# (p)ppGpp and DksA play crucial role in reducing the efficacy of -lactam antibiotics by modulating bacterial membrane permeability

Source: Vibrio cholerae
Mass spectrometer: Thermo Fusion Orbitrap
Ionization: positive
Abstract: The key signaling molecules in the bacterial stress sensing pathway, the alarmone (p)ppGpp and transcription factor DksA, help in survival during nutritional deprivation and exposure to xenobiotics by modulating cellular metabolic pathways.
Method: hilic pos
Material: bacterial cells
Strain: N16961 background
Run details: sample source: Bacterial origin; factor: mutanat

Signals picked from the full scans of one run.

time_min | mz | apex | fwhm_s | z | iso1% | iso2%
18.91 | 134.081 | 5.5e3 | 236 | - | - | -
18.94 | 155.143 | 5.8e3 | 151 | - | - | -
18.94 | 484.076 | 5.0e3 | 25 | - | - | -
18.94 | 248.781 | 4.5e3 | 16 | - | - | -
18.97 | 195.123 | 1.1e4 | 25 | - | - | -
18.97 | 289.141 | 5.2e3 | 48 | - | - | -
19.00 | 123.055 | 2.9e4 | 68 | - | - | -
19.00 | 203.086 | 1.1e4 | 284 | - | - | -
19.00 | 368.862 | 5.1e3 | 71 | - | - | -
19.00 | 510.677 | 4.8e3 | 37 | - | - | -
19.02 | 136.076 | 5.7e3 | 50 | - | - | -
19.05 | 294.790 | 4.4e3 | 18 | - | - | -
19.08 | 100.076 | 1.1e4 | 163 | - | - | -
19.08 | 138.919 | 5.6e3 | 147 | - | - | -
19.08 | 172.851 | 4.4e3 | 137 | - | - | -
19.11 | 263.249 | 8.5e3 | 89 | - | - | -
19.11 | 290.277 | 6.7e3 | 82 | - | - | -
19.14 | 99.081 | 7.7e3 | 41 | - | - | -
19.17 | 107.070 | 1.7e4 | 741 | - | - | -
19.17 | 351.330 | 4.6e3 | 50 | - | - | -
19.17 | 315.212 | 4.4e3 | 41 | - | - | -
19.20 | 221.138 | 5.4e3 | 94 | - | - | -
19.20 | 129.102 | 4.8e3 | 112 | - | - | -
19.23 | 200.128 | 5.7e3 | 114 | - | - | -
19.26 | 388.254 | 4.8e3 | 27 | - | - | -
19.29 | 297.217 | 2.3e4 | 376 | - | - | -
19.29 | 213.185 | 7.2e3 | 50 | - | - | -
19.29 | 416.215 | 5.0e3 | 12 | - | - | -
19.29 | 253.216 | 4.7e3 | 67 | - | - | -
19.32 | 546.653 | 5.3e3 | 52 | - | - | -
19.32 | 538.163 | 4.5e3 | 37 | - | - | -
19.35 | 272.222 | 8.2e3 | 18 | - | - | -
19.35 | 476.307 | 4.5e3 | 18 | - | - | -
19.35 | 294.291 | 4.4e3 | 23 | - | - | -
19.38 | 195.123 | 1.0e4 | 34 | - | - | -
19.38 | 318.843 | 7.3e3 | 73 | - | - | -
19.38 | 222.113 | 6.4e3 | 32 | - | - | -
19.38 | 239.149 | 5.1e3 | 25 | - | - | -
19.41 | 194.118 | 3.4e4 | 167 | - | - | -
19.41 | 299.258 | 1.8e4 | 9 | - | - | -
19.41 | 375.079 | 1.2e4 | 9 | - | - | -
19.41 | 416.268 | 8.0e3 | 7 | - | - | -
19.41 | 440.268 | 6.6e3 | 9 | - | - | -
19.41 | 295.227 | 5.7e3 | 16 | - | - | -
19.41 | 304.743 | 5.1e3 | 64 | - | - | -
19.44 | 389.095 | 3.2e4 | 9 | - | - | -
19.44 | 131.082 | 1.3e4 | 305 | - | - | -
19.44 | 373.121 | 1.3e4 | 7 | - | - | -
19.44 | 463.028 | 1.1e4 | 11 | - | - | -
19.44 | 166.086 | 1.1e4 | 50 | - | - | -
19.47 | 403.111 | 2.9e4 | 9 | - | - | -
19.47 | 125.071 | 6.0e3 | 206 | - | - | -
19.47 | 344.228 | 5.0e3 | 41 | - | - | -
19.47 | 114.066 | 4.5e3 | 92 | - | - | -
19.50 | 417.126 | 6.7e3 | 7 | - | - | -
19.50 | 70.065 | 4.6e3 | 12 | - | - | -
19.53 | 332.162 | 3.5e4 | 11 | 1 | 14 | -
19.53 | 226.180 | 1.1e4 | 39 | - | - | -
19.53 | 175.133 | 8.1e3 | 91 | - | - | -
19.53 | 176.093 | 7.6e3 | 39 | - | - | -
19.56 | 818.359 | 2.3e4 | 7 | - | - | -
19.56 | 572.437 | 2.2e4 | 9 | - | - | -
19.56 | 732.547 | 2.2e4 | 9 | - | - | -
19.56 | 790.589 | 2.0e4 | 11 | - | - | -
19.56 | 616.463 | 1.9e4 | 9 | - | - | -
19.56 | 776.573 | 1.8e4 | 7 | - | - | -
19.56 | 329.005 | 1.7e4 | 16 | - | - | -
19.56 | 660.490 | 1.6e4 | 9 | - | - | -
19.56 | 708.490 | 1.3e4 | 9 | - | - | -
19.56 | 748.542 | 1.2e4 | 7 | - | - | -
19.56 | 194.154 | 1.1e4 | 18 | - | - | -
19.56 | 764.349 | 7.6e3 | 7 | - | - | -
19.56 | 310.201 | 7.5e3 | 14 | - | - | -
19.56 | 314.269 | 7.3e3 | 21 | - | - | -
19.56 | 331.002 | 6.9e3 | 9 | - | - | -
19.56 | 792.568 | 6.4e3 | 7 | - | - | -
19.56 | 534.291 | 6.0e3 | 14 | - | - | -
19.56 | 332.280 | 5.0e3 | 16 | - | - | -
19.59 | 600.468 | 6.5e4 | 9 | 1 | 34 | -
19.59 | 584.473 | 6.4e4 | 9 | 1 | 32 | -
19.59 | 484.254 | 6.3e4 | 11 | 1 | 27 | -
19.59 | 702.536 | 5.3e4 | 7 | 1 | 36 | -
19.59 | 644.495 | 4.8e4 | 9 | 1 | 33 | -
19.59 | 746.563 | 3.7e4 | 9 | 1 | 41 | -
19.59 | 688.521 | 3.7e4 | 7 | 1 | 24 | -
19.59 | 672.526 | 2.6e4 | 7 | 1 | 45 | -
19.59 | 346.277 | 2.3e4 | 9 | - | - | -
19.59 | 716.552 | 2.2e4 | 7 | - | - | -
19.59 | 528.411 | 2.1e4 | 9 | - | - | -
19.59 | 678.479 | 2.1e4 | 9 | - | - | -
19.59 | 484.385 | 1.9e4 | 9 | - | - | -
19.59 | 532.385 | 1.8e4 | 9 | - | - | -
19.59 | 327.008 | 1.8e4 | 14 | - | - | -
19.59 | 664.463 | 1.8e4 | 7 | - | - | -
19.59 | 722.505 | 1.7e4 | 9 | - | - | -
19.59 | 440.358 | 1.7e4 | 9 | - | - | -
19.59 | 591.387 | 1.7e4 | 7 | - | - | -
19.59 | 238.180 | 1.7e4 | 12 | - | - | -
19.59 | 278.175 | 1.7e4 | 9 | - | - | -
19.59 | 620.437 | 1.6e4 | 7 | - | - | -
19.59 | 576.411 | 1.6e4 | 9 | - | - | -
19.59 | 228.196 | 1.3e4 | 11 | - | - | -
19.59 | 766.532 | 1.3e4 | 7 | - | - | -
19.59 | 288.253 | 1.3e4 | 11 | - | - | -
19.59 | 267.172 | 1.2e4 | 7 | - | - | -
19.59 | 396.332 | 1.2e4 | 9 | - | - | -
19.59 | 488.358 | 1.1e4 | 7 | - | - | -
19.59 | 542.426 | 1.1e4 | 7 | - | - | -
19.59 | 752.516 | 1.1e4 | 7 | - | - | -
19.59 | 577.371 | 1.0e4 | 11 | - | - | -
19.59 | 403.233 | 9.9e3 | 9 | - | - | -
19.59 | 498.400 | 9.6e3 | 9 | - | - | -
19.59 | 330.264 | 9.1e3 | 11 | - | - | -
19.59 | 490.265 | 8.7e3 | 18 | - | - | -
19.59 | 834.615 | 8.5e3 | 7 | - | - | -
19.59 | 294.206 | 8.4e3 | 14 | - | - | -
19.59 | 505.183 | 8.4e3 | 9 | - | - | -
19.59 | 810.558 | 8.1e3 | 7 | - | - | -
19.59 | 368.220 | 7.3e3 | 16 | - | - | -
19.59 | 665.423 | 6.8e3 | 9 | - | - | -
19.59 | 157.134 | 5.2e3 | 76 | - | - | -
19.62 | 452.395 | 6.3e4 | 9 | 1 | 26 | -
19.62 | 424.363 | 5.7e4 | 9 | 1 | 20 | -
19.62 | 394.353 | 5.6e4 | 9 | 1 | 22 | -
19.62 | 432.238 | 5.5e4 | 11 | 1 | 25 | -
19.62 | 205.086 | 5.0e4 | 11 | 1 | 10 | -
19.62 | 293.175 | 4.5e4 | 9 | 1 | 16 | -
19.62 | 628.500 | 4.4e4 | 9 | 1 | 39 | -
19.62 | 546.400 | 3.9e4 | 9 | 1 | 32 | -
19.62 | 590.426 | 3.8e4 | 9 | 1 | 27 | -
19.62 | 473.265 | 3.6e4 | 11 | 1 | 26 | -
19.62 | 371.327 | 3.4e4 | 9 | - | - | -
19.62 | 502.374 | 3.2e4 | 9 | - | - | -
19.62 | 415.212 | 3.1e4 | 11 | 1 | 25 | -
19.62 | 380.337 | 2.8e4 | 9 | - | - | -
19.62 | 634.453 | 2.8e4 | 9 | 1 | 35 | -
19.62 | 169.134 | 2.7e4 | 30 | - | - | -
19.62 | 208.170 | 2.4e4 | 12 | - | - | -
19.62 | 364.342 | 2.0e4 | 9 | - | - | -
19.62 | 458.348 | 1.9e4 | 9 | - | - | -
19.62 | 503.335 | 1.7e4 | 7 | - | - | -
19.62 | 547.361 | 1.6e4 | 9 | - | - | -
19.62 | 209.165 | 1.5e4 | 9 | - | - | -
19.62 | 458.384 | 1.3e4 | 7 | - | - | -
19.62 | 320.316 | 1.2e4 | 27 | - | - | -
19.62 | 223.096 | 1.1e4 | 14 | - | - | -
19.62 | 502.244 | 1.1e4 | 7 | - | - | -
19.62 | 191.104 | 1.0e4 | 44 | - | - | -
19.62 | 414.322 | 1.0e4 | 11 | - | - | -
19.62 | 210.185 | 9.9e3 | 16 | - | - | -
19.62 | 316.285 | 9.6e3 | 11 | - | - | -
19.62 | 489.319 | 7.6e3 | 7 | - | - | -
19.62 | 212.165 | 7.5e3 | 23 | - | - | -
19.62 | 351.330 | 7.5e3 | 9 | - | - | -
19.62 | 370.295 | 7.3e3 | 7 | - | - | -
19.62 | 324.217 | 7.1e3 | 7 | - | - | -
19.62 | 621.397 | 6.4e3 | 14 | - | - | -
19.62 | 276.253 | 6.1e3 | 32 | - | - | -
19.62 | 173.082 | 5.3e3 | 16 | - | - | -
19.65 | 315.123 | 3.4e4 | 9 | - | - | -
19.65 | 353.079 | 3.3e4 | 9 | - | - | -
19.65 | 408.369 | 3.1e4 | 11 | - | - | -
19.65 | 163.075 | 2.8e4 | 7 | - | - | -
19.65 | 307.190 | 2.8e4 | 11 | - | - | -
19.65 | 343.154 | 2.8e4 | 11 | - | - | -
19.65 | 332.149 | 2.7e4 | 11 | - | - | -
19.65 | 149.060 | 2.6e4 | 9 | - | - | -
19.65 | 360.181 | 2.0e4 | 9 | - | - | -
19.65 | 318.206 | 1.9e4 | 7 | - | - | -
19.65 | 428.337 | 1.8e4 | 11 | - | - | -
19.65 | 352.321 | 1.7e4 | 11 | - | - | -
19.65 | 306.300 | 1.5e4 | 36 | - | - | -
19.65 | 381.110 | 1.4e4 | 9 | - | - | -
19.65 | 507.228 | 1.3e4 | 9 | - | - | -
19.65 | 701.006 | 1.3e4 | 7 | - | - | -
19.65 | 300.290 | 1.3e4 | 9 | - | - | -
19.65 | 399.358 | 1.2e4 | 7 | - | - | -
19.65 | 151.097 | 1.1e4 | 76 | - | - | -
19.65 | 699.007 | 1.1e4 | 7 | - | - | -
19.65 | 272.258 | 1.1e4 | 11 | - | - | -
19.65 | 237.196 | 1.0e4 | 12 | - | - | -
19.65 | 88.022 | 1.0e4 | 9 | - | - | -
19.65 | 356.316 | 9.6e3 | 11 | - | - | -
19.65 | 313.144 | 9.5e3 | 7 | - | - | -
19.65 | 336.326 | 8.6e3 | 11 | - | - | -
19.65 | 322.180 | 6.7e3 | 9 | - | - | -
19.65 | 394.272 | 6.7e3 | 9 | - | - | -
19.65 | 134.063 | 6.4e3 | 34 | - | - | -
19.65 | 466.293 | 5.9e3 | 11 | - | - | -
19.65 | 198.185 | 4.9e3 | 12 | - | - | -
19.68 | 356.352 | 6.8e4 | 12 | 1 | 24 | -
19.68 | 384.347 | 5.4e4 | 12 | 1 | 26 | -
19.68 | 394.308 | 4.0e4 | 16 | - | - | -
19.68 | 251.981 | 3.1e4 | 16 | - | - | -
19.68 | 414.406 | 2.9e4 | 20 | 1 | 24 | -
19.68 | 422.303 | 2.5e4 | 20 | - | - | -
19.68 | 253.979 | 1.3e4 | 14 | - | - | -
19.68 | 425.305 | 1.2e4 | 9 | - | - | -
19.68 | 402.956 | 1.2e4 | 9 | - | - | -
19.68 | 404.956 | 9.2e3 | 9 | - | - | -
19.68 | 303.289 | 7.6e3 | 18 | - | - | -
19.68 | 310.311 | 7.6e3 | 14 | - | - | -
19.68 | 354.337 | 6.1e3 | 12 | - | - | -
19.68 | 347.316 | 5.9e3 | 25 | - | - | -
19.68 | 158.096 | 5.8e3 | 133 | - | - | -
19.68 | 510.677 | 4.4e3 | 32 | - | - | -
19.71 | 338.342 | 6.6e4 | 14 | 1 | 25 | -
19.71 | 344.266 | 6.3e4 | 64 | - | - | -
19.71 | 367.238 | 4.9e4 | 11 | 1 | 29 | -
19.71 | 409.272 | 3.7e4 | 12 | 1 | 22 | -
19.71 | 429.240 | 3.6e4 | 12 | - | - | -
19.71 | 388.342 | 3.1e4 | 16 | 1 | 28 | -
19.71 | 125.107 | 2.8e4 | 12 | - | - | -
19.71 | 442.400 | 1.8e4 | 18 | 1 | 39 | -
19.71 | 150.113 | 1.5e4 | 67 | - | - | -
19.71 | 225.196 | 1.3e4 | 39 | - | - | -
19.71 | 416.374 | 1.0e4 | 11 | - | - | -
19.71 | 541.392 | 7.8e3 | 14 | - | - | -
19.71 | 641.445 | 6.4e3 | 14 | - | - | -
19.71 | 98.071 | 5.4e3 | 55 | - | - | -
19.71 | 384.772 | 4.7e3 | 9 | - | - | -
19.73 | 235.123 | 1.2e4 | 9 | - | - | -
19.73 | 457.272 | 8.7e3 | 21 | - | - | -
19.73 | 170.154 | 8.4e3 | 34 | - | - | -
19.73 | 122.097 | 6.1e3 | 14 | - | - | -
19.76 | 444.405 | 1.3e4 | 25 | - | - | -
19.76 | 326.738 | 1.2e4 | 85 | - | - | -
19.76 | 399.347 | 1.1e4 | 16 | - | - | -
19.76 | 447.347 | 1.1e4 | 16 | - | - | -
19.76 | 243.183 | 5.9e3 | 12 | - | - | -
19.76 | 175.157 | 5.5e3 | 30 | - | - | -
19.76 | 410.720 | 5.2e3 | 69 | - | - | -
19.76 | 334.790 | 5.0e3 | 53 | - | - | -
19.79 | 353.222 | 4.2e4 | 14 | 1 | 25 | -
19.79 | 531.408 | 3.9e4 | 16 | 1 | 32 | -
19.79 | 569.364 | 1.3e4 | 16 | 1 | 39 | -
19.79 | 445.335 | 5.3e3 | 7 | - | - | -
19.82 | 462.361 | 1.7e4 | 20 | 1 | 41 | -
19.82 | 483.291 | 8.5e3 | 30 | - | - | -
19.82 | 170.129 | 8.0e3 | 36 | - | - | -
19.82 | 132.150 | 6.3e3 | 48 | - | - | -
19.82 | 146.165 | 5.4e3 | 11 | - | - | -
19.82 | 589.461 | 4.6e3 | 20 | - | - | -
19.82 | 222.113 | 4.5e3 | 14 | - | - | -
19.85 | 181.170 | 5.8e4 | 16 | 1 | 13 | -
19.85 | 160.901 | 4.6e4 | 264 | - | - | -
19.85 | 427.378 | 1.4e4 | 30 | - | - | -
19.85 | 345.269 | 1.1e4 | 66 | - | - | -
19.85 | 203.086 | 7.8e3 | 90 | - | - | -
19.85 | 203.081 | 6.5e3 | 67 | - | - | -
19.85 | 538.163 | 5.4e3 | 37 | - | - | -
19.85 | 292.798 | 5.3e3 | 69 | - | - | -
19.85 | 130.086 | 5.2e3 | 25 | - | - | -
19.85 | 570.680 | 4.9e3 | 14 | - | - | -
19.88 | 139.123 | 2.5e4 | 28 | - | - | -
19.91 | 175.163 | 3.1e4 | 172 | - | - | -
19.91 | 237.233 | 1.7e4 | 12 | - | - | -
19.91 | 300.753 | 1.3e4 | 101 | - | - | -
19.91 | 251.248 | 5.1e3 | 12 | - | - | -
19.94 | 195.186 | 6.1e4 | 12 | 1 | 16 | -
19.94 | 515.413 | 4.8e4 | 20 | 1 | 34 | -
19.94 | 573.466 | 2.3e4 | 20 | 1 | 37 | -
19.94 | 209.201 | 1.8e4 | 12 | - | - | -
19.94 | 223.217 | 1.3e4 | 14 | - | - | -
19.94 | 123.092 | 5.7e3 | 105 | - | - | -
19.94 | 157.134 | 5.4e3 | 74 | - | - | -
19.97 | 288.290 | 2.5e4 | 25 | 1 | 27 | -
19.97 | 153.139 | 1.7e4 | 27 | - | - | -
19.97 | 167.154 | 1.6e4 | 20 | - | - | -
19.97 | 560.471 | 1.3e4 | 16 | 1 | 32 | -
19.97 | 708.511 | 8.5e3 | 23 | 1 | 65 | -
19.97 | 263.249 | 6.4e3 | 69 | - | - | -
19.97 | 408.723 | 5.7e3 | 48 | - | - | -
19.97 | 269.211 | 5.3e3 | 44 | - | - | -
19.97 | 97.076 | 4.9e3 | 30 | - | - | -
19.97 | 306.740 | 4.7e3 | 20 | - | - | -
20.00 | 701.410 | 2.9e4 | 25 | 1 | 45 | -
20.00 | 178.873 | 2.8e4 | 390 | - | - | -
20.00 | 274.274 | 2.1e4 | 14 | - | - | -
20.00 | 302.751 | 1.4e4 | 106 | - | - | -
20.00 | 537.395 | 1.2e4 | 16 | - | - | -
20.00 | 372.746 | 6.1e3 | 66 | - | - | -
20.00 | 621.449 | 5.7e3 | 23 | - | - | -
20.00 | 172.153 | 4.9e3 | 23 | - | - | -
20.00 | 588.651 | 4.5e3 | 12 | - | - | -
20.03 | 686.201 | 9.9e3 | 30 | 1 | 53 | -
20.03 | 612.182 | 5.6e3 | 18 | - | - | -
20.06 | 228.818 | 1.0e4 | 94 | - | - | -
20.06 | 111.092 | 8.1e3 | 55 | - | - | -
20.06 | 83.086 | 5.4e3 | 16 | - | - | -
20.09 | 268.104 | 6.8e3 | 74 | - | - | -
20.09 | 246.790 | 5.2e3 | 30 | - | - | -
20.12 | 94.930 | 3.9e4 | 131 | - | - | -
20.12 | 684.203 | 2.9e4 | 28 | 1 | 55 | -
20.12 | 600.520 | 9.3e3 | 20 | - | - | -
20.12 | 320.722 | 7.1e3 | 108 | - | - | -
20.12 | 484.653 | 5.8e3 | 55 | - | - | -
20.12 | 584.609 | 4.6e3 | 51 | - | - | -
20.15 | 324.741 | 1.2e4 | 146 | - | - | -
20.15 | 392.658 | 7.6e3 | 106 | - | - | -
20.15 | 368.722 | 7.1e3 | 62 | - | - | -
20.15 | 364.733 | 6.8e3 | 71 | - | - | -
20.15 | 308.772 | 6.7e3 | 76 | - | - | -
20.15 | 649.481 | 5.6e3 | 25 | - | - | -
20.15 | 286.777 | 5.4e3 | 60 | - | - | -
20.15 | 115.087 | 4.7e3 | 27 | - | - | -
20.18 | 398.673 | 9.0e3 | 89 | - | - | -
20.18 | 351.330 | 5.0e3 | 32 | - | - | -
20.21 | 758.222 | 2.5e4 | 48 | 1 | 71 | 55
20.21 | 221.111 | 1.8e4 | 16 | - | - | -
20.21 | 244.792 | 1.7e4 | 105 | - | - | -
20.21 | 536.604 | 6.3e3 | 51 | - | - | -
20.21 | 269.814 | 5.3e3 | 74 | - | - | -
20.24 | 202.180 | 2.3e4 | 60 | - | - | -
20.24 | 384.696 | 1.4e4 | 80 | - | - | -
20.24 | 304.300 | 1.3e4 | 28 | - | - | -
20.24 | 628.551 | 1.1e4 | 32 | - | - | -
20.24 | 390.660 | 6.9e3 | 78 | - | - | -
20.24 | 388.720 | 5.1e3 | 32 | - | - | -
20.24 | 380.707 | 5.0e3 | 82 | - | - | -
20.24 | 352.762 | 4.6e3 | 62 | - | - | -
20.27 | 163.123 | 1.1e4 | 23 | - | - | -
20.27 | 400.671 | 1.1e4 | 112 | - | - | -
20.30 | 244.264 | 8.6e3 | 9 | - | - | -
20.30 | 78.956 | 7.1e3 | 119 | - | - | -
20.33 | 378.681 | 7.2e3 | 71 | - | - | -
20.33 | 677.511 | 5.2e3 | 23 | - | - | -
20.33 | 219.174 | 4.9e3 | 7 | - | - | -
20.33 | 560.630 | 4.5e3 | 30 | - | - | -
20.36 | 833.241 | 1.1e4 | 37 | 1 | 74 | 38
20.36 | 657.586 | 6.2e3 | 28 | - | - | -
20.36 | 705.543 | 5.2e3 | 18 | - | - | -
20.36 | 312.363 | 4.9e3 | 20 | - | - | -
20.39 | 226.821 | 1.3e4 | 112 | - | - | -
20.39 | 684.614 | 7.9e3 | 39 | - | - | -
20.39 | 306.272 | 5.3e3 | 57 | - | - | -
20.42 | 258.279 | 2.2e4 | 12 | - | - | -
20.42 | 144.138 | 1.3e4 | 44 | - | - | -
20.42 | 832.240 | 1.1e4 | 39 | - | - | -
20.42 | 168.862 | 9.5e3 | 117 | - | - | -
20.42 | 474.603 | 7.0e3 | 87 | - | - | -
20.42 | 284.779 | 5.4e3 | 12 | - | - | -
20.42 | 534.559 | 5.3e3 | 55 | - | - | -
20.42 | 442.655 | 5.1e3 | 37 | - | - | -
20.44 | 316.727 | 1.4e4 | 99 | - | - | -
20.44 | 382.222 | 9.3e3 | 92 | - | - | -
20.44 | 424.697 | 6.8e3 | 85 | - | - | -
20.44 | 562.627 | 6.5e3 | 67 | - | - | -
20.44 | 612.182 | 5.3e3 | 39 | - | - | -
20.44 | 366.725 | 5.3e3 | 46 | - | - | -
20.44 | 274.246 | 4.6e3 | 37 | - | - | -
20.47 | 656.583 | 9.5e3 | 37 | - | - | -
20.47 | 698.255 | 6.0e3 | 39 | - | - | -
20.47 | 546.653 | 5.4e3 | 55 | - | - | -
20.50 | 318.725 | 1.6e4 | 112 | - | - | -
20.50 | 376.684 | 1.0e4 | 94 | - | - | -
20.50 | 458.629 | 7.8e3 | 108 | - | - | -
20.50 | 386.694 | 7.4e3 | 60 | - | - | -
20.50 | 360.709 | 5.3e3 | 80 | - | - | -
20.50 | 434.642 | 4.4e3 | 66 | - | - | -
20.53 | 268.238 | 1.4e4 | 12 | - | - | -
20.53 | 374.686 | 7.9e3 | 112 | - | - | -
20.53 | 215.223 | 5.9e3 | 121 | - | - | -
20.53 | 249.196 | 5.7e3 | 11 | - | - | -
20.56 | 242.795 | 1.8e4 | 112 | - | - | -
20.56 | 426.694 | 6.1e3 | 82 | - | - | -
20.56 | 127.123 | 5.1e3 | 103 | - | - | -
20.56 | 394.655 | 4.6e3 | 11 | - | - | -
20.59 | 334.112 | 2.0e4 | 11 | - | - | -
20.59 | 772.274 | 5.4e3 | 34 | - | - | -
20.62 | 254.223 | 2.9e4 | 16 | 1 | 14 | -
20.62 | 382.699 | 9.6e3 | 80 | - | - | -
20.62 | 304.748 | 7.3e3 | 57 | - | - | -
20.62 | 227.212 | 7.0e3 | 9 | - | - | -
20.62 | 246.790 | 5.2e3 | 41 | - | - | -
20.62 | 115.087 | 4.5e3 | 18 | - | - | -
20.65 | 247.181 | 1.2e4 | 18 | - | - | -
20.65 | 532.562 | 8.0e3 | 55 | - | - | -
20.65 | 450.616 | 7.8e3 | 73 | - | - | -
20.65 | 215.125 | 5.6e3 | 106 | - | - | -
20.65 | 122.089 | 4.7e3 | 18 | - | - | -
20.71 | 94.930 | 3.6e4 | 85 | - | - | -
20.71 | 402.668 | 7.7e3 | 83 | - | - | -
20.71 | 169.037 | 5.1e3 | 14 | - | - | -
20.71 | 768.307 | 4.6e3 | 16 | - | - | -
20.71 | 209.201 | 4.4e3 | 12 | - | - | -
20.74 | 213.196 | 1.3e4 | 16 | - | - | -
20.74 | 351.330 | 5.1e3 | 48 | - | - | -
20.74 | 476.600 | 4.9e3 | 66 | - | - | -
20.74 | 644.468 | 4.5e3 | 20 | - | - | -
20.77 | 240.207 | 2.0e4 | 18 | - | - | -
20.80 | 157.170 | 5.5e3 | 28 | - | - | -
20.80 | 328.736 | 4.9e3 | 76 | - | - | -
20.80 | 347.316 | 4.4e3 | 43 | - | - | -
20.83 | 200.184 | 5.1e3 | 78 | - | - | -
20.86 | 130.159 | 6.2e4 | 27 | 1 | 8 | -
20.86 | 226.191 | 4.0e4 | 28 | 1 | 16 | -
20.86 | 558.585 | 5.1e3 | 82 | - | - | -
20.86 | 794.724 | 4.5e3 | 27 | - | - | -
20.89 | 289.237 | 6.5e3 | 133 | - | - | -
